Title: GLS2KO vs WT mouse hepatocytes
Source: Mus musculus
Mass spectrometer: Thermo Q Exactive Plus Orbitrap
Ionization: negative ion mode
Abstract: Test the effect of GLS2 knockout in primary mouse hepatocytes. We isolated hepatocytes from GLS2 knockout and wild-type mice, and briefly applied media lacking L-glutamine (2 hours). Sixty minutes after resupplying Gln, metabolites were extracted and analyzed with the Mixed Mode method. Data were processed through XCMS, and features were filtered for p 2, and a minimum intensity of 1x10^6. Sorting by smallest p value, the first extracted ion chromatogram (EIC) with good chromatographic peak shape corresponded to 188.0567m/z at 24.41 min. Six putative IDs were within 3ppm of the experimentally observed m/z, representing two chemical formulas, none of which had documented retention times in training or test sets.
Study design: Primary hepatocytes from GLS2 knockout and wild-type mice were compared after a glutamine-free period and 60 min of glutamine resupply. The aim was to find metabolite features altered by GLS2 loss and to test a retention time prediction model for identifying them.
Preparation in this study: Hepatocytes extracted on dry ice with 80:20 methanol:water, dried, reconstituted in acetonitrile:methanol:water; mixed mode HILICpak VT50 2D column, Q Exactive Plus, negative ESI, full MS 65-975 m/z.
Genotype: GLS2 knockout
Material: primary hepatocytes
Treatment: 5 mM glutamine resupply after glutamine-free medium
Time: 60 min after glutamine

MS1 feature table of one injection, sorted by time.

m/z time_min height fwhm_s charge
126.8851 7.89 5.1e4 10 -
126.9258 7.89 4.9e4 5 -
113.0027 7.89 4.3e4 12 -
112.9696 7.89 4.2e4 5 -
126.7600 7.98 1.0e5 9 -
112.8639 7.98 7.8e4 8 -
101.0246 7.99 9.8e4 11 -
391.0359 8.01 4.9e4 20 -
85.0045 8.04 8.4e4 7 -
126.2136 8.09 4.3e4 21 -
316.7399 8.10 7.2e4 47 -
323.0481 8.10 6.4e4 25 1
398.8560 8.10 5.2e4 37 -
330.8682 8.10 3.9e4 40 -
113.1093 8.17 7.4e4 4 -
127.0522 8.17 6.0e4 7 -
255.0603 8.19 1.6e5 27 -
101.0246 8.19 1.2e5 19 -
142.9964 8.19 1.2e5 50 -
83.0253 8.19 1.0e5 15 -
85.0045 8.19 9.0e4 29 -
262.8802 8.19 6.9e4 70 -
69.0096 8.19 6.7e4 17 -
688.9667 8.19 4.9e4 34 -
126.9517 8.19 4.5e4 6 -
126.7590 8.20 2.3e5 6 -
113.1084 8.20 1.5e5 4 -
102.0563 8.25 9.0e4 13 -
126.8584 8.25 3.9e4 9 -
74.0249 8.26 4.2e4 22 -
126.8851 8.28 5.7e4 4 -
552.9870 8.29 1.2e5 37 1
620.9778 8.29 7.4e4 36 -
126.9249 8.29 5.2e4 4 -
126.9256 8.34 5.9e4 14 -
126.8858 8.34 5.0e4 4 -
102.0563 8.37 9.2e4 3 -
126.9521 8.37 4.1e4 27 -
242.0651 8.38 7.1e4 49 -
69.0096 8.38 6.4e4 5 -
341.9231 8.43 8.8e4 4 -
126.8862 8.43 5.4e4 4 -
126.9253 8.43 5.0e4 10 -
74.0249 8.43 4.2e4 4 -
99.0497 8.43 4.1e4 5 -
112.8630 8.44 1.5e5 5 -
144.8834 8.44 1.1e5 5 -
83.0253 8.44 9.9e4 26 -
126.9261 8.44 5.3e4 5 -
127.6023 8.44 4.3e4 8 -
721.0426 8.46 4.0e4 26 -
338.9964 8.47 5.3e4 38 -
126.8853 8.49 5.7e4 13 -
449.0890 8.53 2.4e5 42 1
485.0002 8.53 2.0e5 36 -
517.0762 8.53 1.6e5 31 -
248.8437 8.53 1.4e5 47 -
102.0563 8.53 1.4e5 14 1
585.0649 8.53 1.1e5 24 1
271.0083 8.53 7.6e4 36 -
213.3677 8.53 5.1e4 4 -
653.0538 8.53 5.0e4 28 -
126.9515 8.53 4.4e4 9 -
212.7320 8.53 4.4e4 4 -
250.8407 8.53 4.1e4 47 -
112.8638 8.55 5.7e4 7 -
145.2416 8.55 5.5e4 5 -
113.1092 8.55 5.0e4 4 -
101.0246 8.56 1.4e5 22 1
126.7600 8.59 7.3e4 11 -
69.0096 8.61 7.8e4 16 -
74.0249 8.61 6.6e4 11 -
127.6025 8.61 4.1e4 11 -
126.2137 8.61 4.0e4 12 -
125.0359 8.68 4.6e4 19 -
74.0249 8.70 7.3e4 5 -
228.9945 8.70 5.8e4 83 -
224.9035 8.76 9.8e4 30 -
126.7590 8.77 2.0e5 4 -
74.0249 8.77 7.2e4 8 -
69.0096 8.79 7.7e4 27 -
126.8851 8.79 6.5e4 4 -
72.9932 8.79 4.8e4 35 -
127.6020 8.79 4.7e4 17 -
126.2135 8.79 4.6e4 5 -
145.0376 8.80 4.3e4 6 -
102.9570 8.82 1.4e5 8 -
126.9253 8.82 6.5e4 14 -
118.0512 8.82 4.0e4 8 -
126.8852 8.83 6.4e4 5 -
126.9247 8.83 4.8e4 8 -
243.0602 8.85 1.7e5 25 1
617.1430 8.85 6.8e4 41 -
363.1032 8.85 5.4e4 24 -
145.0864 8.85 4.3e4 11 -
300.9221 8.85 3.9e4 25 -
144.8833 8.89 1.9e5 6 -
267.0005 8.89 1.1e5 36 1
116.9348 8.90 1.4e5 155 -
126.9258 8.90 6.0e4 4 -
101.0246 8.92 1.4e5 19 -
126.7600 8.92 1.1e5 6 -
83.0253 8.92 9.7e4 20 1
144.8846 8.92 7.7e4 5 -
85.0045 8.95 8.8e4 60 -
145.2405 8.97 2.1e5 11 1
99.0497 8.97 4.2e4 11 -
126.7589 8.99 2.4e5 6 -
109.0410 9.04 1.2e5 32 -
83.0253 9.05 1.1e5 11 -
382.1052 9.05 6.6e4 51 -
126.8591 9.10 4.3e4 9 -
126.9523 9.10 4.3e4 10 -
74.0249 9.11 4.9e4 13 -
144.2170 9.11 4.2e4 10 -
126.2134 9.13 3.9e4 8 -
145.2404 9.16 1.9e5 10 1
131.0463 9.16 4.9e4 21 -
144.8835 9.17 2.3e5 12 -
549.1523 9.23 1.6e5 37 1
101.0722 9.23 1.6e5 20 -
199.0729 9.23 1.4e5 27 -
145.2416 9.23 1.0e5 5 -
717.2076 9.23 5.6e4 36 1
649.2189 9.25 1.2e5 29 1
72.9933 9.25 6.7e4 39 -
151.0263 9.25 5.7e4 13 -
145.1186 9.25 5.1e4 11 -
817.2721 9.25 4.7e4 18 -
314.1109 9.25 3.9e4 25 -
69.0096 9.26 7.1e4 12 -
126.9516 9.26 5.4e4 7 -
145.0864 9.28 6.9e4 6 -
145.1196 9.28 5.5e4 19 -
127.6020 9.28 4.8e4 9 -
145.0865 9.29 7.9e4 6 -
144.2176 9.29 5.6e4 10 -
145.9139 9.29 5.5e4 20 3
126.2141 9.29 5.0e4 11 -
145.0870 9.32 9.1e4 12 -
99.0497 9.32 5.4e4 16 -
84.0457 9.33 4.9e4 20 -
126.8585 9.35 6.0e4 24 -
74.0249 9.35 4.8e4 12 -
291.1316 9.36 2.7e5 18 -
109.0410 9.36 2.0e5 28 -
126.7600 9.36 1.2e5 13 -
126.9244 9.36 4.6e4 5 -
126.0199 9.36 3.8e4 22 -
125.0360 9.39 1.0e5 33 -
126.8854 9.39 8.3e4 16 -
98.8486 9.39 6.3e4 11 -
145.0877 9.40 6.8e4 10 -
126.9256 9.40 6.7e4 11 -
315.1178 9.40 4.1e4 30 -
371.0729 9.43 1.0e5 6 -
272.9746 9.43 1.0e5 21 -
131.0463 9.45 8.7e4 22 -
126.8844 9.45 8.0e4 5 -
463.0086 9.45 8.0e4 41 -
144.8846 9.45 6.9e4 7 -
98.0250 9.45 6.2e4 71 -
230.0398 9.45 4.7e4 26 -
342.1293 9.46 8.3e4 41 -
143.0466 9.46 5.3e4 34 -
144.2176 9.46 5.2e4 13 -
126.8592 9.49 4.3e4 4 -
145.2415 9.52 1.5e5 17 -
83.0253 9.52 1.3e5 22 -
126.7600 9.52 1.0e5 7 -
102.9571 9.58 6.5e4 12 -
74.0249 9.61 5.8e4 15 1
126.9519 9.61 5.5e4 8 -
144.0669 9.63 1.4e5 124 -
85.0046 9.63 8.4e4 7 -
83.0253 9.66 1.3e5 7 -
362.9446 9.66 5.7e4 32 -
126.7594 9.67 1.8e5 8 -
349.0252 9.67 1.5e5 27 -
517.0766 9.67 4.0e4 17 1
127.0516 9.71 1.8e5 7 -
417.0128 9.71 6.9e4 24 1
126.9510 9.74 5.0e4 3 -
104.0356 9.76 1.1e5 30 1
85.0045 9.76 1.0e5 21 -
72.9933 9.76 6.9e4 55 -
129.0195 9.76 3.9e4 35 -
101.0246 9.77 1.6e5 66 -
69.0096 9.77 7.3e4 32 -
127.6027 9.77 5.2e4 23 -
126.8849 9.79 1.0e5 4 -
126.8583 9.79 6.4e4 9 -
126.2135 9.79 6.0e4 13 -
126.7595 9.80 1.8e5 7 -
102.9570 9.80 1.6e5 25 -
126.9246 9.80 7.9e4 7 -
92.9282 9.80 5.6e4 4 -
104.9541 9.80 4.9e4 26 -
126.5567 9.80 4.0e4 13 -
126.9254 9.83 9.7e4 11 -
113.1085 9.83 4.0e4 8 -
126.8854 9.84 1.0e5 5 -
126.8586 9.84 5.8e4 12 -
126.8854 9.88 9.5e4 3 -
126.9519 9.88 6.6e4 25 -
126.7598 9.89 2.5e5 4 -
253.0868 9.89 9.7e4 37 -
384.9365 9.89 4.8e4 56 -
316.9488 9.91 1.1e5 43 -
126.9256 9.91 7.7e4 5 -
69.0095 9.91 6.5e4 6 -
126.8847 9.94 9.2e4 4 -
180.9734 9.95 1.4e5 78 -
126.9256 9.95 8.9e4 7 -
126.7589 9.98 2.1e5 4 -
248.9609 9.98 1.9e5 74 -
300.9222 9.98 8.6e4 29 1
126.8589 9.99 6.9e4 6 -
127.6021 9.99 6.8e4 16 -
215.8381 10.01 2.2e5 414 -
100.9611 10.01 4.2e4 51 -
99.0498 10.01 4.2e4 5 -
74.0249 10.03 4.5e4 22 -
112.8631 10.03 4.0e4 6 -
126.7601 10.06 2.0e5 11 -
102.9571 10.08 8.3e4 10 -
318.9329 10.08 8.1e4 26 -
126.2140 10.08 7.2e4 19 -
127.6024 10.08 7.2e4 5 -
126.9515 10.08 5.6e4 9 -
99.0498 10.13 3.9e4 4 -
126.8589 10.19 6.7e4 19 -
85.0046 10.20 8.7e4 18 -
126.9514 10.20 5.7e4 11 -
126.8849 10.26 5.9e4 9 -
127.2545 10.28 4.2e4 5 -
126.9248 10.31 1.2e5 4 -
126.2134 10.31 5.4e4 11 -
98.8487 10.31 4.1e4 6 -
83.0253 10.33 2.1e5 46 -
101.0246 10.33 1.9e5 15 -
154.0625 10.33 1.7e5 73 -
85.0045 10.33 1.3e5 7 -
89.0246 10.33 1.1e5 46 -
102.9570 10.33 9.8e4 17 -
116.0356 10.33 9.6e4 11 -
69.0096 10.33 9.3e4 8 -
127.6017 10.33 7.6e4 7 -
100.9611 10.33 4.8e4 7 -
228.9945 10.35 5.4e4 147 -
91.0039 10.38 2.6e5 61 -
126.9252 10.39 8.6e4 11 -
126.9247 10.44 1.0e5 3 -
126.8850 10.44 9.6e4 10 -
126.5567 10.45 5.2e4 8 -
127.0517 10.48 1.5e5 5 -
69.0095 10.48 7.2e4 11 -
126.8586 10.48 6.6e4 16 -
116.0356 10.51 8.9e4 143 -
363.9439 10.51 5.2e4 28 -
126.8578 10.51 4.7e4 7 -
102.9570 10.53 7.8e4 12 -
126.8595 10.53 5.1e4 5 -
250.8408 10.59 2.7e5 197 -
282.0365 10.59 1.5e5 36 -
116.9348 10.59 1.4e5 84 -
100.9611 10.59 4.1e4 24 -
91.0039 10.60 2.8e5 18 1
144.0668 10.60 2.0e5 98 -
160.0618 10.60 1.2e5 96 -
143.0828 10.60 5.6e4 446 -
134.0492 10.60 3.9e4 93 -
350.0245 10.61 4.5e4 27 -
126.7592 10.66 2.5e5 5 -
126.9522 10.66 6.6e4 7 -
83.0253 10.67 2.2e5 25 -
89.0246 10.67 1.0e5 53 -
126.8587 10.67 8.4e4 17 -
72.9933 10.67 7.8e4 20 -
220.8878 10.67 4.3e4 123 -
127.0520 10.70 2.2e5 3 -
127.0509 10.75 1.1e5 4 -
126.9243 10.78 5.5e4 4 -
127.2546 10.78 4.5e4 17 -
126.9253 10.79 1.0e5 11 -
126.8849 10.79 9.8e4 5 -
126.9248 10.82 1.3e5 3 -
126.5566 10.82 4.6e4 13 -
126.8862 10.83 5.1e4 3 -
127.6020 10.86 7.3e4 14 -
126.2141 10.86 7.3e4 14 -
100.9611 10.86 4.0e4 8 -
126.8854 10.88 9.4e4 5 -
126.7600 10.89 1.8e5 12 -
127.0521 10.89 1.8e5 7 -
126.9522 10.89 6.3e4 11 -
127.0516 10.92 2.7e5 5 -
126.8855 10.94 9.7e4 4 -
126.8848 10.97 9.0e4 5 -
126.8584 10.97 7.4e4 7 -
126.8589 10.98 7.3e4 13 -
99.0498 11.00 3.9e4 11 -
69.0096 11.01 6.9e4 4 -
126.2135 11.03 7.0e4 5 -
127.6027 11.03 6.9e4 16 -
126.9259 11.03 4.8e4 15 -
100.9611 11.05 4.5e4 20 -
91.0039 11.07 2.7e5 10 -
69.0096 11.14 7.7e4 14 -
277.2699 11.14 4.1e4 6 -
98.8486 11.15 7.3e4 5 -
126.5567 11.15 6.3e4 12 -
99.0497 11.15 6.1e4 5 -
74.9424 11.15 5.1e4 7 -
276.3290 11.15 4.9e4 5 -
75.0751 11.15 4.3e4 6 -
112.8630 11.15 4.0e4 6 -
245.0436 11.17 2.6e5 37 -
127.0518 11.18 2.4e5 6 -
72.9932 11.18 7.9e4 15 -
126.2143 11.18 6.1e4 10 -
74.0249 11.18 4.9e4 52 -
127.6022 11.20 7.6e4 11 -
91.0039 11.26 2.0e5 5 -
126.8583 11.26 8.0e4 15 -
126.9245 11.27 6.8e4 3 -
126.7598 11.30 2.9e5 8 -
126.9252 11.30 1.4e5 7 -
195.0514 11.30 1.3e5 39 -
126.8849 11.30 1.0e5 9 -
69.0096 11.30 8.7e4 15 -
91.0039 11.31 2.6e5 7 1
127.0516 11.37 1.9e5 4 -
127.6023 11.37 8.0e4 14 -
126.2137 11.37 7.7e4 18 -
126.9255 11.40 1.1e5 10 -
98.8486 11.43 5.5e4 3 -
99.0497 11.43 4.9e4 6 -
127.2546 11.43 4.8e4 9 -
126.9249 11.44 1.0e5 5 -
126.2143 11.44 5.8e4 12 -
91.0039 11.46 2.4e5 7 -
217.8363 11.47 1.0e5 436 -
128.0354 11.49 3.0e5 55 -
184.8640 11.50 1.4e5 115 -
126.8856 11.50 8.1e4 5 -
127.6026 11.54 8.6e4 7 -
126.8595 11.56 5.3e4 3 -
91.0039 11.57 2.8e5 10 -
144.0669 11.57 2.0e5 57 -
83.0253 11.57 1.9e5 27 -
101.0246 11.57 1.9e5 120 -
142.9964 11.57 1.6e5 139 -
72.9933 11.57 9.8e4 25 -
76.0123 11.57 9.8e4 113 -
69.0096 11.57 7.4e4 10 -
74.0249 11.57 4.9e4 24 1
116.0720 11.57 4.3e4 161 -
127.0517 11.59 3.0e5 3 -
126.7600 11.59 1.9e5 6 -
126.8587 11.66 7.9e4 16 -
100.9611 11.70 4.5e4 36 -
72.9932 11.72 8.6e4 10 -
69.0096 11.72 7.6e4 20 -
127.0521 11.75 2.5e5 4 -
126.8856 11.79 1.3e5 4 -
127.6027 11.79 8.5e4 11 -
126.9246 11.79 7.5e4 5 -
127.6019 11.82 6.4e4 5 -
126.2141 11.82 6.4e4 4 -
126.9252 11.83 1.5e5 8 -
126.8853 11.83 1.2e5 5 -
127.2546 11.83 4.9e4 12 -
99.0496 11.85 5.3e4 4 -
98.8486 11.85 5.1e4 7 -
74.9425 11.85 4.0e4 8 -
127.0522 11.89 1.9e5 12 -
126.8860 11.89 7.4e4 5 -
126.9254 11.92 1.0e5 11 -
127.2547 11.92 4.5e4 3 -
131.0827 11.93 7.4e4 30 -
318.7382 11.96 1.0e5 273 -
72.9932 11.96 8.4e4 9 -
102.0199 11.96 4.5e4 81 -
126.8755 11.96 4.0e4 8 -
116.9348 11.98 1.3e5 20 -
174.0887 11.98 1.1e5 30 -
85.0045 11.98 1.0e5 34 -
126.8856 11.98 8.7e4 5 -
158.0825 11.98 8.5e4 478 1
127.6028 11.98 6.5e4 10 -
126.8590 11.99 6.6e4 7 -
126.5566 12.01 6.9e4 10 -
126.2145 12.01 4.2e4 5 -
100.9611 12.02 4.7e4 11 -
72.9932 12.04 9.1e4 11 -
69.0096 12.04 8.8e4 10 -
74.0249 12.04 4.0e4 24 1
126.2137 12.05 7.8e4 10 -
127.6021 12.07 8.1e4 3 -
